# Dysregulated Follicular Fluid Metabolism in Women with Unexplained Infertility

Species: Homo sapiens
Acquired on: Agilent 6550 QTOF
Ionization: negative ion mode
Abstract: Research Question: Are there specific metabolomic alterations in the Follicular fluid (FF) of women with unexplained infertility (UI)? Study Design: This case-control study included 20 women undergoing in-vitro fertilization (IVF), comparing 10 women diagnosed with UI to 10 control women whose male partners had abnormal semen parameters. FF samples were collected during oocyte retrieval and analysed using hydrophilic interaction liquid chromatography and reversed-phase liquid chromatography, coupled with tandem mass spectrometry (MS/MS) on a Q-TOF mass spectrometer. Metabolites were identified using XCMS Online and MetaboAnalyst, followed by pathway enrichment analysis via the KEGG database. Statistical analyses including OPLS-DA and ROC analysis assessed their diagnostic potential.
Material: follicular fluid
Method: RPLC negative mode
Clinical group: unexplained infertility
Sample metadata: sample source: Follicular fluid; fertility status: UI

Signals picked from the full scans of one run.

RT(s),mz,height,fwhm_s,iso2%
52,212.965,4.6e2,19,-
52,181.893,4.1e2,31,-
52,190.887,3.7e2,7,-
52,262.985,3.3e2,7,-
54,216.985,7.2e2,11,-
54,229.868,4.4e2,7,-
54,296.944,4.4e2,9,-
54,315.827,4.1e2,47,-
54,186.911,3.0e2,7,-
55,194.985,5.1e2,21,-
55,286.990,3.9e2,9,-
56,182.984,5.4e2,19,-
56,158.947,5.1e2,12,-
59,141.886,4.2e3,7,-
59,143.884,2.8e3,8,-
59,110.922,2.5e3,9,-
63,168.832,6.0e3,19,-
67,598.700,6.3e3,13,-
67,540.742,6.2e3,13,-
67,558.803,6.2e3,13,-
67,580.640,5.9e3,13,-
67,212.835,5.7e3,24,-
67,414.797,5.1e3,17,-
67,462.726,4.7e3,13,-
67,402.772,4.7e3,13,-
67,128.947,4.4e3,13,-
67,290.849,4.2e3,13,-
67,406.766,4.2e3,17,-
67,538.745,4.2e3,13,-
67,582.636,3.7e3,13,-
67,568.614,3.6e3,13,-
67,464.723,3.6e3,13,-
67,119.944,3.3e3,16,-
67,280.821,3.2e3,17,-
67,572.606,3.0e3,13,-
67,654.661,2.2e3,13,-
70,810.386,6.2e3,12,-
70,812.382,5.7e3,16,-
70,576.557,5.6e3,12,-
70,378.910,4.9e3,17,-
70,217.025,4.7e3,16,-
70,578.553,4.6e3,12,-
70,226.973,4.5e3,17,-
70,808.388,4.4e3,12,-
70,574.559,3.7e3,12,-
70,518.598,3.5e3,12,-
70,580.553,3.2e3,12,-
70,520.596,2.8e3,13,-
70,152.974,2.7e3,21,-
70,284.768,2.7e3,16,-
70,460.640,2.6e3,12,-
70,634.516,2.4e3,16,-
70,382.934,2.2e3,20,-
70,516.600,2.2e3,13,-
70,694.470,2.0e3,16,-
70,500.905,1.9e3,16,-
70,458.643,1.7e3,13,-
70,188.999,1.7e3,13,-
70,379.077,1.5e3,20,-
76,468.917,6.3e3,13,-
76,354.998,5.7e3,13,-
76,472.912,4.7e3,10,-
76,528.872,4.3e3,10,-
76,128.031,3.6e3,13,-
76,377.078,3.4e3,20,-
76,586.831,2.9e3,13,-
76,497.164,2.9e3,10,-
76,526.875,2.6e3,10,-
76,135.027,2.3e3,15,-
76,131.079,1.8e3,10,-
76,191.015,1.7e3,21,-
76,127.047,1.5e3,13,-
79,130.083,3.1e3,16,-
79,320.997,2.2e3,27,-
79,159.096,1.3e3,13,-
79,306.993,5.9e2,16,-
80,137.022,1.8e3,29,-
80,322.994,1.8e3,22,-
80,121.026,1.7e3,16,-
80,333.105,1.6e3,13,-
80,165.014,1.6e3,24,-
80,136.036,1.1e3,10,-
80,192.984,1.0e3,15,-
80,261.035,9.8e2,13,-
80,335.102,8.1e2,9,-
80,157.083,7.5e2,19,-
84,203.077,2.3e3,21,-
84,181.833,1.6e3,17,-
84,230.982,1.3e3,12,-
84,171.008,9.6e2,21,-
84,346.987,8.7e2,15,-
84,193.081,8.4e2,8,-
84,114.053,6.8e2,12,-
84,156.921,4.8e2,8,-
85,273.821,4.9e3,13,-
85,275.818,4.4e3,15,-
85,303.045,2.0e3,24,-
85,277.815,1.6e3,11,-
85,187.093,9.3e2,11,-
85,276.988,7.3e2,15,-
85,144.041,7.0e2,31,-
85,140.992,4.7e2,8,-
85,112.901,4.5e2,22,-
85,146.022,4.4e2,13,-
86,242.983,9.9e2,61,-
86,254.982,9.7e2,35,-
86,141.866,8.9e2,15,-
86,340.998,7.3e2,15,-
86,207.098,7.0e2,27,-
86,404.123,5.9e2,13,-
86,320.735,5.5e2,14,-
86,196.978,5.5e2,11,-
86,222.995,5.2e2,27,-
86,209.077,3.9e2,12,-
87,154.923,1.0e3,11,-
87,260.781,9.3e2,47,-
87,178.046,7.5e2,25,-
87,159.854,5.7e2,14,-
87,273.965,5.4e2,19,-
87,282.974,4.9e2,24,-
87,284.994,4.5e2,25,-
87,351.099,4.5e2,18,-
87,384.992,4.2e2,11,-
87,315.829,4.1e2,6,-
88,179.837,1.6e3,17,-
88,146.078,1.5e3,13,-
88,262.778,1.3e3,58,-
88,122.891,1.3e3,16,-
88,163.109,7.4e2,18,-
88,221.113,6.6e2,26,-
88,312.981,6.0e2,12,-
88,154.988,5.5e2,67,-
88,241.004,4.3e2,11,-
91,185.872,7.9e2,12,-
91,222.841,7.0e2,8,-
91,296.992,6.8e2,13,-
91,236.992,6.6e2,10,-
91,178.974,6.4e2,20,-
91,128.995,4.6e2,12,-
91,198.980,4.6e2,14,-
91,158.949,3.7e2,11,-
91,200.994,2.8e2,10,-
92,185.113,1.0e3,18,-
92,264.776,1.0e3,61,-
92,266.983,9.5e2,37,-
92,228.985,8.9e2,27,-
92,263.847,7.9e2,12,-
92,132.917,7.3e2,38,-
92,302.989,7.0e2,9,-
92,130.921,6.0e2,50,-
92,127.867,5.7e2,74,-
92,236.974,5.2e2,10,-
92,281.243,4.8e2,89,-
92,209.829,4.5e2,17,-
92,251.088,3.8e2,11,-
92,174.997,3.5e2,10,-
94,174.918,1.2e3,30,-
94,213.013,7.7e2,12,-
94,207.006,7.6e2,23,-
94,143.862,6.3e2,28,-
94,240.985,6.0e2,18,-
94,171.014,5.7e2,19,-
94,142.913,5.3e2,13,-
94,348.988,4.9e2,10,-
94,290.999,4.5e2,11,-
94,202.992,4.4e2,44,-
94,148.947,4.3e2,15,-
97,180.969,6.6e2,12,-
97,222.882,6.2e2,16,-
97,212.835,5.9e2,21,-
97,187.868,5.2e2,30,-
97,296.901,4.9e2,10,-
97,246.995,4.6e2,19,-
97,126.999,3.5e2,13,-
98,220.980,7.4e2,21,-
98,265.844,6.8e2,88,-
98,210.946,6.5e2,17,-
98,286.982,5.1e2,31,-
98,400.979,3.1e2,15,-
99,172.922,1.1e3,17,-
99,182.950,8.1e2,32,-
99,218.983,6.7e2,31,-
99,142.990,5.0e2,24,-
99,134.915,4.7e2,18,-
99,140.953,3.6e2,18,-
99,447.088,2.9e2,11,-
100,154.948,1.2e3,18,-
100,153.015,5.6e2,25,-
100,263.844,4.9e2,9,-
100,262.986,4.7e2,11,-
100,340.990,4.1e2,18,-
100,129.889,3.5e2,22,-
101,270.903,8.4e2,20,-
101,142.945,7.5e2,35,-
101,208.899,6.3e2,24,-
101,335.103,5.2e2,13,-
101,300.985,4.9e2,12,-
101,349.100,4.4e2,10,-
101,304.955,4.2e2,10,-
101,208.982,4.2e2,9,-
